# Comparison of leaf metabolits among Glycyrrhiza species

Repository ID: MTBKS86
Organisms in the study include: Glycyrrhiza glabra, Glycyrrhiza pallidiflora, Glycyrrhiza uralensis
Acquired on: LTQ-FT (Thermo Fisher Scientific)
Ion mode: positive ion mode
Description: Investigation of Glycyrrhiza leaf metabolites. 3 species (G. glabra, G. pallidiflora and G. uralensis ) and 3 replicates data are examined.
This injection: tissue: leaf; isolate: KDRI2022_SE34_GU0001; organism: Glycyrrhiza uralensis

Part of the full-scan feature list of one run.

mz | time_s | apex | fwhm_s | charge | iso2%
405.196 | 3143 | 2.5e4 | 19 | - | -
405.447 | 3143 | 2.0e4 | 65 | - | -
309.998 | 3143 | 1.5e4 | 35 | - | -
405.447 | 3153 | 1.8e4 | 29 | - | -
832.399 | 3153 | 1.6e4 | 45 | 2 | -
821.408 | 3155 | 5.0e4 | 167 | - | -
304.641 | 3155 | 4.4e4 | 20 | 2 | -
397.212 | 3155 | 3.3e4 | 15 | - | -
405.209 | 3155 | 2.3e4 | 52 | - | -
810.339 | 3155 | 1.6e4 | 28 | - | -
405.449 | 3158 | 1.7e4 | 12 | - | -
405.459 | 3162 | 1.6e4 | 17 | - | -
829.892 | 3163 | 2.1e4 | 64 | - | -
305.136 | 3168 | 1.9e4 | 36 | - | -
397.212 | 3172 | 3.0e4 | 5 | 1 | -
810.401 | 3230 | 3.3e4 | 11 | 2 | -
810.373 | 3230 | 2.8e4 | 11 | 2 | -
821.407 | 3230 | 1.7e4 | 11 | 2 | -
609.257 | 3290 | 3.8e4 | 19 | - | -
810.373 | 3290 | 3.5e4 | 10 | 2 | -
810.401 | 3290 | 3.1e4 | 16 | 2 | -
821.408 | 3290 | 1.6e4 | 19 | 2 | -
